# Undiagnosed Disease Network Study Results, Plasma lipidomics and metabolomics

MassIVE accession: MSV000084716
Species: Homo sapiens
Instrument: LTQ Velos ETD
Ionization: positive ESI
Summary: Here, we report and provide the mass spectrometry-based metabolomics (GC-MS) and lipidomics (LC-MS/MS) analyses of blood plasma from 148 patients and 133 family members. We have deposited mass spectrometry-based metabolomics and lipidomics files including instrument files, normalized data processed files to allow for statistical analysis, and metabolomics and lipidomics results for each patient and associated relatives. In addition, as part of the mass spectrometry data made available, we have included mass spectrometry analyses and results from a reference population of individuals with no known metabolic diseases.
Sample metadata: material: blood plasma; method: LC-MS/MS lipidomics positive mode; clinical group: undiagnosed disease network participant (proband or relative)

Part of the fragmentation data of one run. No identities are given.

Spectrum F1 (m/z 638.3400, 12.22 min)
334.1898;114
377.2869;93
386.3416;105
399.3536;149
421.9356;88
465.2215;114
501.8355;113
548.8829;114
553.1753;292
574.7784;118
578.3180;169
580.2682;179
582.3318;189
592.3291;91
593.3776;96
595.2556;107
602.3299;86
619.6160;160
620.5013;458
621.4294;994
628.4500;94
629.4918;1000

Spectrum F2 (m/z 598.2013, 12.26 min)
147.0654;43
149.0449;230
163.0605;224
181.0715;40
221.0845;52
237.0794;800
241.0373;30
253.0743;247
281.0511;492
299.0618;390
311.0981;132
317.1794;81
319.1925;38
326.9674;39
327.0930;1000
341.0176;159
344.9769;56
355.0706;103
359.0281;123
415.0372;408
429.0884;52
503.1071;64

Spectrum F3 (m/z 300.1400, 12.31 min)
95.0537;145
106.0324;71
108.0110;125
114.1304;35
137.1642;59
142.0009;116
144.0953;59
171.1062;42
197.1214;36
198.2135;175
198.9927;42
200.8772;43
205.2052;80
210.0167;38
211.0672;52
213.0719;84
222.1513;138
240.1310;203
244.1555;486
255.7265;125
282.2673;120
283.2533;1000

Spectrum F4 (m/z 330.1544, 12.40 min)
123.1583;37
124.0458;48
145.0480;90
169.1247;54
181.1906;45
186.0251;238
187.0088;53
188.0996;32
207.0794;1000
213.1019;38
255.1820;50
258.0787;46
268.2334;123
270.2666;35
271.3162;38
272.1767;64
289.9308;31
295.1557;56
302.9543;33
311.1659;63
312.1913;227
313.1993;224

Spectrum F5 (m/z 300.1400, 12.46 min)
93.0655;48
101.1036;38
114.1350;110
119.1158;58
122.9539;49
132.9572;58
186.0974;97
195.2069;44
210.0010;73
228.1101;164
229.2372;157
240.1651;119
241.1167;200
241.9078;195
243.0187;37
257.1005;71
258.2482;190
264.2080;140
268.2820;207
272.2132;66
282.2535;823
283.1613;1000

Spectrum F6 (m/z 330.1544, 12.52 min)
124.0723;38
137.1198;66
145.1120;79
186.0701;161
187.0678;39
207.1187;1000
225.1666;51
254.1999;47
255.1664;38
256.2082;60
258.0952;82
267.1888;30
268.2878;119
269.2673;131
270.2504;39
272.2425;137
289.7906;38
294.3329;32
295.3203;45
311.2926;34
312.3042;142
313.1627;197

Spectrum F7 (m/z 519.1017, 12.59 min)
147.0654;70
149.0448;360
163.0605;857
167.0558;43
181.0710;195
221.0843;48
225.0430;22
237.0794;117
237.9097;25
281.0512;285
297.0458;404
299.0617;183
326.9656;405
341.0176;69
344.9763;605
357.0132;64
359.0292;56
371.0662;33
399.0036;33
415.0367;1000
431.0312;299
519.1015;172

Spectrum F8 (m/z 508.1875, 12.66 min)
237.0896;421
311.0910;133
458.1542;31
459.1453;1000
489.4605;57
490.4401;99
491.3160;46

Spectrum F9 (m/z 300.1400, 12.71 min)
96.1347;32
98.9247;63
106.0523;40
129.9809;63
151.0903;58
155.1171;70
160.1005;53
169.1252;26
170.9951;26
198.1779;25
211.2253;118
228.0414;27
240.0154;157
241.9634;79
244.2551;92
258.9632;169
265.0612;96
272.2550;209
283.2022;1000
285.0893;44

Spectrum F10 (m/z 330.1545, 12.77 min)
106.1414;38
123.0400;41
145.0213;89
146.1745;34
164.8892;57
186.0856;367
187.0891;33
207.0990;1000
227.1453;36
250.3102;32
253.2106;76
254.0932;70
256.1158;124
258.1260;125
267.3189;41
269.3263;112
270.2150;78
271.0737;40
272.1631;160
294.0654;55
312.2267;182
313.2310;430

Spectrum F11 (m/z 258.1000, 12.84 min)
81.1160;47
104.1070;61
128.0146;79
137.0318;115
165.0993;110
168.1625;50
183.9916;86
184.8512;125
186.0490;48
187.2311;133
190.0106;157
193.2460;62
198.9691;613
200.8709;40
202.2179;38
213.2008;104
216.0759;59
222.0210;74
223.2258;94
226.1023;112
240.0128;700
241.0847;1000

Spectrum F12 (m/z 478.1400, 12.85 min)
151.0843;51
241.1131;183
297.1618;332
337.2629;55
347.1924;162
349.2386;288
357.0959;51
391.2385;50
392.8781;72
403.1774;96
404.1013;62
405.2228;289
417.2938;95
418.2958;151
419.3025;85
420.2380;111
428.9623;83
437.2075;66
459.2876;474
460.3969;934
461.0583;1000
464.2383;53

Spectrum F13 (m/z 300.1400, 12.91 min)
105.9645;144
107.1416;294
109.8825;106
116.1096;148
123.9765;147
166.0821;49
168.1250;65
202.0279;85
209.7759;64
227.9579;59
236.2715;108
240.0956;245
244.0173;99
246.2185;97
246.9242;68
254.0938;194
264.2575;50
265.0824;200
266.2293;62
272.1236;145
282.1934;220
283.0791;1000

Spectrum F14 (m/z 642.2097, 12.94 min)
107.0944;40
121.1603;36
146.1410;38
149.0450;85
223.0631;83
225.0427;52
237.0792;495
266.9992;85
281.0511;185
285.0099;206
287.1089;39
297.0818;49
299.0625;127
341.0203;107
355.0700;1000
359.0298;112
429.0884;51
510.9200;41
532.9083;50
547.8386;49

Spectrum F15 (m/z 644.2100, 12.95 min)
207.0743;58
223.0805;154
224.0991;49
225.0767;158
355.0516;370
356.1194;235
357.0640;468
371.0720;327
372.1378;210
373.0703;478
431.0720;52
445.2600;86
446.0967;105
447.1503;374
459.2996;39
579.1251;49
592.9606;32
593.7744;74
594.5400;161
595.1932;1000
609.1471;278
627.4229;54

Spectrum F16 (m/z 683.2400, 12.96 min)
223.1456;142
357.1828;314
371.2144;185
381.2545;153
383.2015;229
410.3289;207
461.3101;163
493.4446;567
547.6038;192
548.2498;161
555.1827;134
595.9079;134
597.4779;139
598.2067;325
607.4014;127
622.6455;152
623.4733;210
625.5258;405
647.6209;392
656.0997;179
664.4388;135
665.7084;1000

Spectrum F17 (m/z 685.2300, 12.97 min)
177.1695;72
284.1501;109
327.2623;139
341.4003;83
429.1243;117
433.3699;75
501.2661;97
511.3198;86
549.4673;79
555.3230;107
570.5056;154
585.4600;104
599.6179;107
625.1800;196
626.3254;136
627.3646;143
641.1526;128
649.1765;115
653.3964;144
666.4716;199
667.4828;868
668.4282;1000

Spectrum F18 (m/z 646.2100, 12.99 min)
223.1033;164
225.0457;76
357.0569;430
358.0123;220
358.9982;236
371.0902;112
372.0344;110
373.0965;541
374.0998;194
375.0671;181
430.0679;106
447.1818;221
448.1190;103
448.9770;287
490.3353;71
596.4173;416
597.0653;1000
600.4419;68
611.0244;354
628.4633;81
629.4160;77
637.2108;88

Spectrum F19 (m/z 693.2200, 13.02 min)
109.9790;209
117.1432;164
117.1480;174
139.1535;223
181.1703;197
184.0734;1000
190.8353;185
215.9768;187
222.1284;162
230.9210;219
293.9342;196
334.2366;201
343.1349;311
357.1489;708
358.1486;428
371.1637;317
509.6820;245
634.2846;321
674.3738;912
675.3815;708

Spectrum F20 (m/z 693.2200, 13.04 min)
341.1631;86
357.1259;105
415.3918;125
463.3452;110
493.2271;103
505.4338;124
557.0959;80
563.1052;86
594.8757;81
598.2004;115
607.8624;99
608.7095;119
631.5296;147
633.3514;533
634.3047;238
635.4064;245
647.5527;122
665.6308;110
666.4471;91
674.4741;1000
675.4761;802
676.3612;310

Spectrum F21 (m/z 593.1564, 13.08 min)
163.0037;193
281.0899;83
355.0605;1000
355.7333;69
361.1728;64
371.0363;563
399.9109;137
435.2928;75
456.9017;86
458.9153;165
463.2078;83
489.0728;134
507.7941;116
532.4492;104
533.4034;318
534.9169;185
557.3111;221
561.1764;116
574.4053;360
575.4337;670
576.5776;112
584.8174;920

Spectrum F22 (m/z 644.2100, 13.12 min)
223.0608;90
224.8099;81
237.0752;20
354.9853;155
356.0375;237
357.0661;469
371.1500;265
372.1646;85
373.0564;343
431.0743;38
445.0600;96
446.0652;78
447.0556;194
548.5106;33
561.0679;23
579.2344;26
593.1394;60
595.0162;1000
609.0791;256
625.6873;20
626.3493;33

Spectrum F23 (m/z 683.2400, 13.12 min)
277.1516;172
300.0801;180
357.2542;388
371.1318;341
379.0871;295
396.0707;218
425.1897;222
439.2861;267
441.1923;168
494.4192;257
499.5073;181
503.3912;183
580.8940;176
595.3549;309
598.3819;224
622.9472;257
624.4620;319
625.5027;1000
637.3008;231
664.8112;286
665.7432;883
674.4857;310

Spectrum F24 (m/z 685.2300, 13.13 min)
90.9670;806
103.8479;978
125.1636;852
125.8402;727
169.0300;777
233.9259;912
238.7274;836
240.1929;886
546.1171;846
662.3472;950
668.4172;1000

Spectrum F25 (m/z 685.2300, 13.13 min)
283.0785;125
336.7215;69
341.0410;122
355.0334;50
379.0055;54
383.4193;53
385.0254;108
428.9767;76
430.1275;99
543.2859;66
570.5157;101
599.7468;156
600.8631;142
625.4348;96
626.4435;115
627.4379;217
647.3999;75
656.4459;146
666.6008;162
667.6179;573
668.5609;1000
670.5619;64

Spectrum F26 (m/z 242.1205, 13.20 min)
101.0046;76
106.0728;51
113.9538;52
118.9347;82
122.9399;60
124.0589;65
128.0760;61
130.1104;53
141.1180;68
166.0005;45
167.8230;65
169.0397;69
177.1293;131
181.9940;1000
183.1550;88
196.2505;336
199.1067;123
199.9683;84
206.1007;77
218.8696;115
223.2543;189
225.2559;432

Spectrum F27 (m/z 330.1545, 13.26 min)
136.9868;41
145.0075;111
153.1726;33
164.9694;38
174.9968;35
185.9026;355
206.2437;71
207.0653;1000
254.2287;63
256.1309;54
258.1159;43
268.2846;270
269.2667;88
270.1161;72
272.1902;49
286.1826;60
288.1620;69
295.1004;38
311.2088;67
312.2705;302
313.2238;269
320.9168;69

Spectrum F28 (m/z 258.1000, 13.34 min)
138.8600;37
149.0709;86
158.1730;46
161.1230;34
165.0672;65
182.1152;29
186.0157;226
190.1340;101
190.8023;32
197.9837;203
199.0399;317
200.1769;34
209.1329;69
210.1986;81
212.0806;51
213.0705;105
214.0923;168
215.8351;62
217.1107;66
239.2263;217
240.1141;474
241.1700;1000

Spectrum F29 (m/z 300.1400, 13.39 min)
142.0911;57
160.9761;120
168.9090;253
195.1161;131
196.9828;63
211.2523;87
212.2534;87
217.1695;206
221.1994;54
225.0144;182
239.1930;187
240.0326;410
254.3102;167
256.2833;95
265.1638;252
268.2786;125
270.2073;114
272.1613;46
276.8910;51
282.1154;891
283.1914;1000
286.1297;69

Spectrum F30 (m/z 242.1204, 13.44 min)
106.0846;53
107.0816;38
115.0427;40
123.0619;51
124.0557;39
125.0378;128
136.0255;37
139.0956;53
140.1860;42
159.2073;76
182.0643;996
183.0742;109
196.0938;77
197.0529;49
200.1399;216
200.8760;87
208.2077;88
214.1989;87
223.0980;124
224.0573;1000
225.2366;333
233.0644;56

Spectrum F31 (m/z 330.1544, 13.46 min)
122.9515;29
124.9507;36
137.0421;37
145.1587;70
165.1381;41
169.1808;32
185.9542;269
187.0794;44
197.1589;50
207.0354;1000
255.1548;52
256.1628;50
258.0882;71
259.2243;41
268.2541;381
269.3040;69
270.0571;53
271.0296;48
272.1197;120
283.1823;36
284.1035;33
313.1866;196

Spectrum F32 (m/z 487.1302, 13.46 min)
97.1003;74
147.0806;276
148.0842;167
229.9240;104
244.1563;68
302.8453;82
318.8563;370
319.8582;166
320.8541;1000
328.8521;193
329.2436;60
330.8499;459
371.1630;247
375.2080;306
378.0385;53
393.1124;53
396.9597;105
398.9634;73
407.0500;56
429.8418;105
431.2688;91
447.8528;186

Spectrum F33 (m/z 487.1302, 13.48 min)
147.0324;49
148.1269;38
163.0956;45
197.1343;43
303.1548;40
329.1576;42
357.1522;54
371.1846;102
375.0257;217
393.2031;64
402.0821;68
415.0299;374
417.0129;48
427.3401;58
429.1317;246
431.1378;1000
441.3666;93
451.2108;38
468.5319;91
469.3366;308
470.2264;45
478.8490;38

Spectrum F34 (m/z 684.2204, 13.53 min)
283.1278;56
327.2469;64
341.1948;38
357.0837;77
371.3118;44
415.3737;54
429.0318;123
459.2182;43
467.4887;34
489.0619;34
561.0505;249
563.1307;250
569.4460;111
578.3085;81
579.1012;1000
599.3595;44
624.4400;43
625.4332;66
635.0432;366
665.5942;80
666.6339;87
667.5527;262

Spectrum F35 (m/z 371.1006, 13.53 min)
149.0450;56
266.9991;474
268.9785;39
281.0514;83
285.0099;1000
299.0619;71
320.8546;40
339.0389;34
355.0702;850

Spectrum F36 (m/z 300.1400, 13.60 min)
81.0067;48
100.0771;86
111.1242;91
123.1297;70
140.0895;49
151.1006;107
156.1182;91
159.0919;140
168.2094;87
173.0812;58
177.1233;103
185.9083;67
222.7594;87
240.1385;223
243.2891;82
255.1584;167
258.3148;138
259.1613;95
262.2332;174
265.2606;238
282.1366;532
283.1957;1000

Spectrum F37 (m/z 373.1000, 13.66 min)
186.0577;112
198.1300;49
266.9974;94
267.9997;57
268.9967;440
283.0500;67
285.0103;180
286.0102;119
287.0069;846
357.0676;1000
363.8063;41
365.3970;50

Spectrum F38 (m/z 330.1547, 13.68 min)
141.0878;39
145.0758;153
169.0723;39
186.0878;394
187.0841;70
199.0169;32
207.0773;1000
238.1254;41
245.1807;53
254.1127;30
254.9275;53
258.1472;35
268.2907;187
270.3054;38
271.1556;31
272.3047;75
295.1095;61
297.0761;32
311.2955;46
312.2583;211
313.1309;233
330.1565;136

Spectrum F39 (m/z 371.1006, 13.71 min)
149.0446;39
266.9989;480
268.9785;23
281.0514;65
285.0097;1000
299.0612;60
320.8549;25
339.0378;38
355.0699;833

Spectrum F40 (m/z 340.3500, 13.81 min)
97.0645;23
111.1136;21
199.2090;27
227.2819;26
255.2248;27
256.2596;22
269.0929;28
270.2645;23
284.3321;30
303.3085;35
304.3540;94
305.3218;489
322.2630;175
323.3247;1000

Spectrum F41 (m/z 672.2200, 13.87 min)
149.0449;70
163.0605;249
181.0712;55
221.0845;184
237.0795;1000
239.0952;56
253.0741;22
281.0513;194
285.0097;26
297.0459;22
299.0620;145
311.0981;243
327.0932;267
341.0177;28
355.0700;827
359.0295;21
400.9843;56
401.1119;66
415.0370;129
429.0883;40
489.0558;48

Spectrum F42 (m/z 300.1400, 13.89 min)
151.9592;111
166.9725;71
168.9715;117
196.1142;49
199.2322;91
209.8339;37
214.1764;138
222.2203;162
240.2145;110
242.2583;197
244.2554;34
254.0646;78
255.2556;25
257.0454;43
265.1003;47
266.2480;67
282.1749;1000
283.2381;691
298.2744;45
300.1415;261

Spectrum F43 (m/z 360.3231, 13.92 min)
127.9152;60
167.9418;58
196.1300;256
209.1550;71
225.2831;56
226.1627;110
230.1536;153
260.0668;55
272.3150;140
275.8968;62
279.0035;90
286.8242;89
293.8908;60
301.0336;117
305.2003;55
308.1634;106
318.3571;164
320.0729;71
324.3468;59
342.3732;648
343.2713;1000
360.3210;741

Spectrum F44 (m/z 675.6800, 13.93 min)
124.9999;20
184.0734;1000
185.0770;296
186.0777;130

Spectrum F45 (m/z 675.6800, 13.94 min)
184.0552;1000
185.0249;329
186.0005;138
239.1656;26
338.4172;197
625.3206;24
626.2427;94
657.4994;162

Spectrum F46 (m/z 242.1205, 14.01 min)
81.0032;136
117.0294;56
119.0836;110
121.0874;103
125.1052;86
151.0792;150
156.1052;67
166.1803;73
178.1320;62
180.2021;87
182.1201;1000
182.9261;335
184.1283;94
188.1717;83
198.1998;73
200.0531;268
201.0133;315
205.1635;73
214.1841;138
216.9717;66
218.9304;110
225.2266;313

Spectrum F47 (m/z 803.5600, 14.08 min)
203.0578;71
204.0814;50
219.0800;1000
220.0887;839
221.1049;160
729.5973;42
730.3828;68
784.4849;23
785.3618;63
786.3635;267

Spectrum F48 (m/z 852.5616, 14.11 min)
262.3305;143
494.3545;178
504.3940;182
510.2379;189
613.0535;174
624.2999;164
634.1674;178
667.4444;146
696.4347;177
707.2476;287
751.4908;166
767.6080;426
778.7558;148
786.4494;148
792.3679;617
793.8351;250
794.5187;198
795.5427;361
810.2776;186
820.7078;165
834.4411;1000
835.4039;293

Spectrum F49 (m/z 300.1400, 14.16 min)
167.1248;51
168.9577;41
179.1020;42
184.9671;21
194.0070;28
201.0863;58
206.9939;24
216.0653;45
240.2019;59
258.2470;58
265.1629;67
272.2142;182
273.2885;27
280.8268;103
282.2017;404
283.0370;1000
284.0447;91

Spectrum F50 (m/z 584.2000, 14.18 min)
237.0539;207
238.0504;99
239.0596;146
313.0942;34
373.0678;48
533.2263;28
535.0397;1000

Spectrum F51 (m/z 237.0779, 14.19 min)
79.0856;54
104.0676;750
105.1088;90
123.0540;67
127.1057;58
139.1643;219
140.0006;61
141.1519;74
146.0835;56
147.0425;124
151.1039;120
163.1776;84
176.9479;62
179.1517;233
189.1353;75
193.0487;119
207.1859;166
209.2377;119
210.0301;103
218.2448;502
219.1733;1000
223.2388;208

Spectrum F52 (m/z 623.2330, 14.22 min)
147.0810;38
173.0718;38
176.9763;48
191.0967;78
199.2405;45
296.0034;48
298.9685;59
313.2021;49
337.2887;221
367.2079;83
421.2433;66
511.2341;231
532.5047;107
542.4301;41
558.3075;46
562.2354;67
563.5854;71
566.5963;103
567.3312;1000
604.9210;62
605.5982;121
614.1583;43

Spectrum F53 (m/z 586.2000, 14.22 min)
237.0794;644
238.0799;412
239.0760;1000
240.0768;208
241.0720;162
311.0966;23
312.0979;21
313.0951;82
314.0962;29
315.0926;25

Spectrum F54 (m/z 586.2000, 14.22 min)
237.0333;123
238.0089;104
239.0420;224
240.0677;62
241.0186;44
313.0608;30
373.1175;31
375.0225;39
535.2120;41
536.2356;133
537.0908;1000

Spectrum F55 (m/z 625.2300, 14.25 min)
209.9335;254
252.7279;597
255.2007;345
256.0496;357
288.2332;270
311.1516;331
323.1104;265
354.9648;390
387.1684;1000
419.1425;418
448.4965;297
495.2874;912
504.2009;275
566.4642;431
567.4089;402
570.1871;264
579.3240;430
589.5529;250
597.9277;451
606.4195;782
607.3226;785
615.8781;616

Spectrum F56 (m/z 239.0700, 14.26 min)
56.0738;50
83.0192;173
89.0844;521
95.0370;76
104.0524;46
105.9615;175
126.8892;231
133.1107;575
163.1304;75
168.0994;126
178.9999;218
181.0986;1000
195.2408;130
203.1321;537
211.0965;449
221.0216;950
225.0886;174

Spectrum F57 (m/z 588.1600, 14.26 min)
237.1027;27
238.0579;57
239.1350;174
240.1875;94
241.1559;87
242.1779;28
315.1917;30
375.1567;28
537.1421;54
538.2624;141
539.1375;1000

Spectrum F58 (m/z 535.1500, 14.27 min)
149.0449;49
163.0605;155
181.0717;32
207.0339;40
221.0844;88
222.0834;26
223.0800;36
225.0431;142
226.0423;38
227.0394;74
237.0795;1000
238.0799;285
239.0758;580
241.0376;60
241.0936;28
311.0979;295
312.0992;141
313.0955;376
341.0171;26
343.0155;63
357.0690;30
361.0272;52

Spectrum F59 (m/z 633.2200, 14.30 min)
306.9614;174
313.2131;206
341.1612;212
373.2318;167
411.1292;479
443.1382;174
459.4812;166
467.3073;239
475.0711;458
479.1157;158
499.2927;396
517.1581;284
545.8464;416
548.0837;187
563.1990;373
569.4943;154
573.4465;325
575.5176;160
582.5109;183
597.4779;192
614.5628;375
615.4966;1000

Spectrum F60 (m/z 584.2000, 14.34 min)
237.0595;213
238.1191;88
239.0435;149
313.1181;33
373.0778;47
533.4405;22
535.0477;1000
